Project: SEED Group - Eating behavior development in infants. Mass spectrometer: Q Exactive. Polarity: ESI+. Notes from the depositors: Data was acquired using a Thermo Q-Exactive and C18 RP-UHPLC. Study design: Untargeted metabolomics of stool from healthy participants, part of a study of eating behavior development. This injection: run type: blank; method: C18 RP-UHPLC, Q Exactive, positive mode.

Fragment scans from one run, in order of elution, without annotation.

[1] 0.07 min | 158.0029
[78.9971,73]; [97.0076,397]; [106.9919,426]; [125.0025,1000]; [128.9506,43]

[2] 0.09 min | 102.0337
[56.9652,1000]; [60.0448,47]; [70.0128,102]; [79.0180,591]; [84.9597,276]; [88.0231,246]; [97.0075,152]

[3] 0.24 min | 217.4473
[84.9597,492]; [102.9703,113]; [149.0123,71]; [182.9362,151]; [191.9413,438]; [194.9434,395]; [199.9967,74]; [200.1280,1000]; [200.1645,81]; [200.9467,264]
[205.9403,74]

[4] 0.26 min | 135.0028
[56.9653,125]; [84.9598,1000]; [92.9495,45]; [97.0077,122]; [102.9703,226]; [120.9809,107]; [125.0027,49]; [125.9863,41]; [128.0192,45]

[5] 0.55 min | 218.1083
[56.9653,54]; [84.9598,413]; [88.9526,67]; [102.9701,93]; [131.0017,76]; [149.0125,148]; [161.9579,64]; [162.9210,55]; [172.9523,58]; [173.0122,46]
[177.0072,94]; [180.9312,134]; [182.9356,142]; [191.9414,467]; [192.9406,92]; [194.9436,522]; [195.9431,48]; [199.9965,64]; [200.1282,1000]; [200.1647,48]
[200.9258,202]; [200.9468,304]; [201.1320,63]; [201.9458,65]; [203.9343,72]; [205.9387,77]; [208.9262,95]; [215.9694,46]; [218.1082,983]

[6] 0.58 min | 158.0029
[78.9972,82]; [97.0076,398]; [106.9920,457]; [125.0025,1000]

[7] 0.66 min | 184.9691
[84.9598,1000]; [102.9703,204]; [120.9809,76]; [125.9861,70]; [126.0550,115]; [143.9969,215]; [162.0075,164]; [174.9850,211]; [184.9694,727]

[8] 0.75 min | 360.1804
[105.0336,47]; [125.0625,45]; [163.0755,230]; [203.7825,40]; [214.9173,44]; [232.9287,144]; [296.8719,179]; [314.8813,1000]; [314.9640,47]; [318.9061,430]
[319.9055,72]; [332.8935,337]; [333.8796,74]; [336.9144,454]; [346.6833,45]

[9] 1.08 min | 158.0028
[78.9972,81]; [97.0076,400]; [106.9919,448]; [125.0025,1000]

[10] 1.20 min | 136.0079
[56.9652,166]; [84.9598,1000]; [97.0076,57]; [102.9702,229]; [120.9808,103]; [124.9741,58]; [128.0192,104]; [133.9791,268]

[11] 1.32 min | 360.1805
[105.0335,58]; [163.0757,72]; [232.9293,45]; [296.8720,188]; [314.8818,1000]; [318.9061,568]; [329.8964,52]; [332.8928,317]; [333.8807,65]; [334.8789,49]
[336.9164,388]

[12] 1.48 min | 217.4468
[56.9652,65]; [84.9598,704]; [102.9701,113]; [120.9808,46]; [131.0017,41]; [149.0122,73]; [161.9582,121]; [170.9635,75]; [177.0074,93]; [182.9361,298]
[191.9413,783]; [192.9416,75]; [193.9467,62]; [194.9435,573]; [199.9962,83]; [200.1281,1000]; [200.9467,457]; [205.9391,128]; [212.9389,54]; [214.9441,71]

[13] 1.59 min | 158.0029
[78.9972,80]; [97.0076,398]; [106.9920,444]; [125.0025,1000]

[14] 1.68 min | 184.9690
[84.9598,1000]; [102.9702,235]; [120.9809,95]; [125.9863,73]; [126.0549,121]; [126.0912,42]; [143.9969,246]; [162.0075,157]; [174.9850,268]; [184.9694,912]

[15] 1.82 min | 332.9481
[84.9597,52]; [105.0338,43]; [135.0031,534]; [149.0599,1000]; [150.0630,121]; [227.1994,241]; [236.9660,59]; [302.8930,55]; [314.8778,75]; [320.8889,131]
[327.8832,45]; [329.8938,61]

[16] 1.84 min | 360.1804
[84.9596,41]; [105.0335,50]; [163.0753,158]; [232.9285,53]; [290.9054,52]; [296.8715,204]; [306.8855,42]; [314.8814,1000]; [318.9052,544]; [328.8857,55]
[332.8949,270]; [333.8728,52]; [336.9157,456]; [350.8649,66]

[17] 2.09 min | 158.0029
[78.9972,95]; [97.0077,391]; [106.9920,467]; [125.0026,1000]

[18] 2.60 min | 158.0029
[78.9972,94]; [97.0076,395]; [106.9919,466]; [125.0025,1000]

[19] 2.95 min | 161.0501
[72.0810,58]; [84.9599,1000]; [97.0076,41]; [102.9703,239]; [113.9638,93]; [120.9809,110]; [125.0026,49]; [131.9743,47]; [134.0127,53]; [138.0343,665]
[143.9969,96]; [161.0504,127]

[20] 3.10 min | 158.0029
[78.9972,87]; [97.0076,394]; [106.9919,470]; [125.0025,1000]

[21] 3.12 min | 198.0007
[106.9920,52]; [125.0026,113]; [156.9744,75]; [158.0029,56]; [174.9850,1000]; [179.9903,46]; [198.0009,358]

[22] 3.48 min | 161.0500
[56.9652,53]; [72.0810,69]; [84.9598,1000]; [97.0074,54]; [102.9702,217]; [113.9638,93]; [116.0019,42]; [120.9809,95]; [125.0025,66]; [127.0067,41]
[131.9740,49]; [134.0123,53]; [138.0341,851]; [139.0512,50]; [143.9967,86]; [161.0503,168]

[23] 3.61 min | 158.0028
[78.9971,77]; [97.0075,400]; [106.9919,444]; [125.0024,1000]

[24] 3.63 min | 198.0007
[84.9597,51]; [106.9919,80]; [125.0025,160]; [156.9744,73]; [158.0028,85]; [174.9849,1000]; [176.0131,48]; [179.9901,41]; [198.0008,365]

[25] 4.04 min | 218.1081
[56.9652,54]; [84.9598,325]; [88.9527,99]; [105.0335,325]; [131.0016,99]; [149.0123,278]; [154.9418,43]; [162.9208,98]; [163.9623,43]; [172.9532,281]
[177.0074,188]; [180.9314,188]; [190.9634,53]; [191.9411,150]; [194.9439,155]; [197.0117,124]; [199.9962,122]; [200.1280,1000]; [200.9284,71]; [200.9468,185]
[201.1322,41]; [208.9266,98]; [218.1085,745]

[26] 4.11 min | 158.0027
[78.9971,75]; [97.0076,390]; [106.9919,419]; [125.0024,1000]

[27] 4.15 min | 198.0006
[84.9597,64]; [97.0075,47]; [106.9919,126]; [125.0025,281]; [156.9745,71]; [158.0028,145]; [174.9848,1000]; [175.9553,45]; [176.0130,82]; [179.9901,41]
[198.0007,375]

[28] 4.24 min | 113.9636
[62.0241,47]; [71.0293,1000]; [72.9373,98]; [80.0345,186]; [84.9598,56]; [90.9477,44]; [100.0242,44]

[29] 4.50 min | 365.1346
[61.9111,57]; [62.0205,66]; [68.0417,48]; [110.0710,83]; [135.0062,85]; [206.9290,251]; [224.9396,256]; [232.9288,68]; [250.9391,74]; [300.8849,258]
[330.7646,67]; [346.8973,91]; [354.8745,243]; [365.1357,1000]

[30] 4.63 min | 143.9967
[56.9652,95]; [70.0128,108]; [79.0180,625]; [84.9597,1000]; [88.0231,268]; [102.9702,215]; [120.0235,85]; [120.9807,96]; [121.9660,80]; [122.0191,74]
